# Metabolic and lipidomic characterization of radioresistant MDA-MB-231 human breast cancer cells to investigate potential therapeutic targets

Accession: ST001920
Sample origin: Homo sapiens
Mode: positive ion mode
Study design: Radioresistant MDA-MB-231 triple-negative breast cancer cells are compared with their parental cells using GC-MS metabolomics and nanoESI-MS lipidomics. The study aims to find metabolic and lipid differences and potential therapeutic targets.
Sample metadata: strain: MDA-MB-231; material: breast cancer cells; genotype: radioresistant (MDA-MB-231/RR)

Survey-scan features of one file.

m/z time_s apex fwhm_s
795.5 101 2.2e4 3
564.3 101 2.2e4 10
1033.3 101 2.0e4 7
1054.9 101 2.0e4 3
610.1 101 3.2e4 7
608.5 101 3.1e4 13
721.4 101 3.0e4 5
606.8 101 2.2e4 7
792.0 101 2.1e4 6
688.2 101 2.0e4 1
750.4 101 1.9e4 12
1015.3 101 1.7e4 8
537.0 101 1.7e4 5
774.4 101 3.3e4 2
819.7 101 3.3e4 3
1038.1 101 2.3e4 1
783.2 101 2.1e4 2
797.4 101 2.1e4 2
830.4 101 1.8e4 5
645.1 101 1.7e4 2
814.6 101 2.8e4 5
706.5 101 2.6e4 13
986.0 101 2.4e4 2
1089.1 101 2.2e4 2
1156.0 101 1.9e4 5
878.4 101 1.8e4 1
806.3 101 1.8e4 7
578.8 101 3.2e4 4
810.5 101 2.8e4 9
762.9 101 2.6e4 4
607.7 101 2.1e4 8
831.8 101 2.1e4 3
523.2 101 2.0e4 2
610.2 102 3.3e4 10
985.4 102 3.0e4 2
747.5 102 2.7e4 5
623.0 102 2.0e4 2
1041.9 102 1.9e4 8
1045.0 102 1.8e4 3
813.7 102 1.8e4 4
631.5 102 1.8e4 2
1032.7 102 1.7e4 9
579.1 102 2.5e4 5
791.6 102 2.3e4 1
706.2 102 1.8e4 1
1035.5 102 1.8e4 1
600.9 102 1.7e4 6
769.4 102 1.7e4 6
719.7 102 1.7e4 2
1018.6 102 2.5e4 1
795.8 102 2.5e4 4
744.3 102 2.2e4 3
824.9 102 3.0e4 4
816.2 102 2.8e4 18
824.7 102 2.4e4 2
747.5 102 2.2e4 6
784.1 102 2.0e4 3
630.8 102 1.8e4 4
773.9 102 1.8e4 3
831.2 102 1.8e4 3
1168.3 102 2.4e4 4
576.2 102 2.1e4 1
590.8 102 2.1e4 10
504.6 102 2.0e4 4
936.3 102 1.9e4 2
531.6 102 1.9e4 2
642.3 102 1.7e4 1
835.7 102 1.7e4 3
796.4 102 2.6e4 5
895.4 102 2.3e4 2
812.3 102 2.3e4 8
825.2 102 2.3e4 6
799.1 102 2.2e4 8
598.6 102 1.9e4 8
596.8 102 1.8e4 4
821.8 102 1.8e4 3
508.6 102 2.9e4 3
593.4 102 2.8e4 6
832.8 102 2.4e4 6
624.4 102 2.3e4 12
522.6 102 2.1e4 16
719.4 102 2.0e4 5
599.1 102 1.9e4 3
1071.6 102 1.7e4 2
782.5 102 3.0e4 5
611.3 102 2.6e4 3
563.4 102 2.6e4 1
835.1 102 2.3e4 2
747.7 102 2.2e4 2
832.3 102 2.0e4 4
752.4 102 2.0e4 3
1038.6 102 1.9e4 3
986.6 102 1.8e4 1
703.9 102 1.7e4 2
814.8 103 2.6e4 6
834.2 103 2.5e4 11
811.6 103 2.1e4 9
826.2 103 2.0e4 11
784.3 103 2.6e4 3
609.5 103 2.2e4 1
595.3 103 2.0e4 1
757.9 103 2.0e4 2
686.0 103 1.9e4 7
1043.0 103 1.8e4 1
707.5 103 1.8e4 8
768.4 103 3.4e4 3
585.1 103 2.8e4 9
759.1 103 2.7e4 2
577.6 103 2.5e4 2
833.2 103 2.4e4 2
791.1 103 2.3e4 4
827.8 103 2.0e4 3
706.7 103 2.0e4 2
813.4 103 1.9e4 12
1042.6 103 1.8e4 1
593.3 103 2.3e4 1
896.7 103 1.7e4 5
612.1 103 2.9e4 7
774.6 103 2.7e4 7
580.0 103 2.2e4 2
680.1 103 2.2e4 7
579.9 103 2.0e4 10
754.5 103 1.8e4 6
785.5 103 3.4e4 6
762.6 103 3.2e4 6
785.1 103 3.2e4 5
768.3 103 3.1e4 5
759.3 103 2.8e4 6
1041.7 103 2.0e4 5
640.4 103 1.9e4 5
826.5 103 1.8e4 6
1127.5 103 1.8e4 2
693.2 103 1.7e4 4
798.6 103 2.7e4 7
508.6 103 2.6e4 3
595.8 103 2.6e4 6
987.4 103 2.0e4 3
778.3 103 2.0e4 7
578.2 103 2.9e4 3
895.7 103 2.7e4 8
798.8 103 2.5e4 0
1008.6 103 2.5e4 3
808.1 103 2.2e4 2
896.3 103 2.0e4 5
610.8 103 3.4e4 8
821.3 103 2.3e4 2
790.9 103 2.1e4 7
1168.4 103 1.7e4 1
533.0 103 1.7e4 4
592.2 104 2.5e4 1
593.9 104 2.4e4 5
624.8 104 2.2e4 12
756.6 104 1.8e4 2
794.3 104 1.7e4 0
1026.0 104 1.7e4 2
793.0 104 2.5e4 7
641.0 104 2.3e4 2
522.3 104 2.1e4 8
633.0 104 1.9e4 1
730.6 104 1.9e4 8
769.3 104 1.8e4 11
532.2 104 3.4e4 3
732.0 104 2.2e4 2
626.1 104 2.2e4 5
627.4 104 1.8e4 5
843.3 104 1.7e4 4
775.0 104 2.8e4 15
684.0 104 2.6e4 5
1037.1 104 2.0e4 3
640.8 104 2.0e4 3
836.0 104 1.9e4 3
1019.7 104 1.9e4 5
792.4 104 1.9e4 4
707.5 104 1.9e4 7
621.4 104 1.9e4 2
1026.5 104 1.9e4 4
1042.5 104 1.8e4 1
504.7 104 1.8e4 3
703.6 104 3.0e4 6
790.4 104 2.3e4 6
641.1 104 2.2e4 7
1038.7 104 2.1e4 4
833.0 104 2.0e4 3
642.1 104 1.9e4 4
591.3 104 1.9e4 2
752.4 104 1.8e4 5
750.3 104 1.8e4 4
813.8 104 1.8e4 3
830.4 104 1.8e4 5
719.4 104 1.7e4 2
734.6 104 3.2e4 3
821.2 104 3.0e4 6
1035.2 104 2.9e4 4
613.0 104 2.4e4 8
780.5 104 1.8e4 11
734.9 104 2.6e4 2
823.1 104 2.5e4 3
780.6 104 2.4e4 4
744.5 104 2.3e4 7
775.8 104 2.3e4 2
984.9 104 1.9e4 1
922.4 104 1.7e4 1
808.6 104 2.7e4 12
785.4 104 2.1e4 1
773.5 104 1.7e4 8
520.5 104 1.7e4 3
815.6 105 3.2e4 11
782.6 105 3.1e4 7
810.5 105 3.1e4 3
816.6 105 3.0e4 4
1036.0 105 2.9e4 7
896.1 105 2.6e4 7
772.4 105 1.8e4 7
783.3 105 1.8e4 3
615.9 105 1.7e4 1
794.5 105 2.1e4 13
823.9 105 2.0e4 8
564.9 105 1.9e4 5
796.0 105 1.7e4 1
1036.5 105 2.7e4 5
782.8 105 2.6e4 2
721.3 105 2.5e4 5
895.6 105 2.5e4 5
812.4 105 2.0e4 7
843.7 105 1.8e4 5
622.6 105 1.8e4 5
610.7 105 3.2e4 1
832.9 105 3.2e4 6
820.5 105 2.9e4 2
815.5 105 2.2e4 3
613.2 105 2.1e4 1
795.7 105 2.1e4 5
1039.2 105 1.8e4 4
897.0 105 1.7e4 2
1085.4 105 1.7e4 2
617.0 105 1.7e4 5
578.2 105 3.1e4 2
748.4 105 2.4e4 7
986.1 105 1.9e4 7
639.2 105 1.9e4 7
836.1 105 1.8e4 4
580.5 105 1.7e4 11
1033.0 105 1.7e4 1
615.0 105 3.0e4 8
600.8 105 3.0e4 2
592.4 105 2.8e4 4
579.7 105 2.7e4 2
591.9 105 2.4e4 9
1025.3 105 1.7e4 3
762.5 105 2.9e4 6
773.0 105 2.7e4 2
810.7 105 2.6e4 4
775.9 105 2.6e4 2
577.6 105 2.6e4 4
799.6 105 2.4e4 1
615.0 105 2.2e4 9
687.1 105 2.2e4 6
876.5 105 1.9e4 2
785.8 105 3.3e4 6
746.4 105 3.0e4 2
818.0 105 2.9e4 3
576.7 105 2.7e4 12
598.7 105 2.2e4 6
684.8 105 1.8e4 3
480.6 105 1.7e4 6
1056.4 105 1.7e4 6
808.4 106 2.9e4 3
640.0 106 2.1e4 9
590.9 106 2.1e4 9
585.2 106 2.9e4 6
833.5 106 2.1e4 5
629.1 106 1.8e4 4
840.4 106 1.8e4 3
576.8 106 2.8e4 6
627.0 106 2.7e4 8
815.1 106 2.7e4 7
508.6 106 2.7e4 4
626.5 106 2.1e4 10
776.6 106 2.1e4 4
614.5 106 2.0e4 4
1043.1 106 1.9e4 5
828.7 106 1.9e4 1
606.9 106 2.7e4 2
1036.9 106 2.3e4 2
766.4 106 2.3e4 10
706.2 106 2.0e4 3
773.6 106 2.0e4 4
1036.4 106 1.9e4 2
579.9 106 1.8e4 1
825.9 106 2.3e4 5
757.8 106 2.2e4 2
676.6 106 1.8e4 2
596.2 106 1.7e4 1
623.8 106 1.7e4 2
832.1 106 2.7e4 4
814.8 106 2.6e4 6
896.0 106 2.6e4 6
1030.5 106 1.7e4 2
718.4 106 3.1e4 4
744.5 106 2.2e4 5
808.9 106 2.1e4 2
640.4 106 1.9e4 5
769.5 106 1.7e4 4
595.3 107 2.9e4 1
813.0 107 2.4e4 2
810.5 107 2.2e4 2
815.7 107 2.2e4 1
836.4 107 2.2e4 4
777.1 107 1.9e4 2
703.6 107 2.5e4 1
763.4 107 2.2e4 3
831.9 107 1.9e4 8
641.6 107 1.9e4 2
1008.4 107 1.8e4 2
480.6 107 1.7e4 5
836.7 107 1.7e4 3
782.8 107 2.7e4 1
607.4 107 2.3e4 5
531.8 107 2.3e4 1
806.3 107 2.2e4 16
735.1 107 2.2e4 1
823.3 107 1.9e4 5
1168.4 107 1.7e4 3
608.2 107 2.9e4 3
704.4 107 2.5e4 7
822.7 107 2.1e4 7
1168.6 107 2.0e4 3
575.8 107 1.9e4 12
825.6 107 1.8e4 4
594.5 107 3.0e4 5
733.7 107 2.4e4 2
805.6 107 2.3e4 5
834.6 107 2.2e4 11
984.9 107 2.2e4 8
504.5 107 2.1e4 8
826.3 107 2.1e4 7
734.7 107 3.1e4 1
783.4 107 2.2e4 13
1054.0 107 2.2e4 4
959.6 107 1.9e4 1
485.0 107 1.8e4 3
623.8 107 1.7e4 4
832.9 107 2.8e4 7
703.4 107 2.7e4 4
576.3 107 2.6e4 5
1015.5 107 2.0e4 9
777.4 107 1.8e4 6
820.4 108 2.9e4 1
822.8 108 2.7e4 7
752.4 108 2.6e4 3
833.3 108 2.3e4 2
986.4 108 2.2e4 3
747.4 108 2.1e4 3
774.3 108 2.0e4 1
1040.6 108 1.8e4 7
844.4 108 1.7e4 2
768.5 108 3.4e4 6
1009.0 108 3.3e4 4
814.9 108 2.8e4 3
615.3 108 2.0e4 2
772.6 108 2.0e4 2
631.2 108 2.0e4 2
825.1 108 1.8e4 1
1038.2 108 1.7e4 2
1014.2 108 2.9e4 5
797.2 108 2.2e4 1
625.4 108 2.2e4 2
684.1 108 2.1e4 4
586.2 108 2.0e4 1
984.4 108 1.9e4 3
821.7 108 1.9e4 4
611.3 108 3.2e4 3
685.2 108 2.7e4 0
795.8 108 2.5e4 3
986.3 108 2.2e4 5
805.9 108 2.2e4 3
797.9 108 2.0e4 3
565.1 108 1.9e4 7
777.8 108 1.8e4 1
906.0 108 1.7e4 1
932.5 108 1.7e4 2
791.4 108 2.5e4 1
580.9 108 1.8e4 4
768.4 108 3.3e4 7
800.1 108 2.8e4 1
835.2 108 2.0e4 5
781.6 108 1.8e4 1
617.0 108 1.7e4 3
1056.3 108 1.7e4 3
789.8 108 2.9e4 5
833.0 108 2.6e4 6
783.6 108 2.5e4 11
823.4 108 2.2e4 10
593.5 108 2.1e4 4
794.3 108 1.9e4 3
537.3 108 1.9e4 6
592.6 108 3.3e4 4
774.9 108 2.6e4 17
719.5 108 2.6e4 6
1169.3 108 1.9e4 6
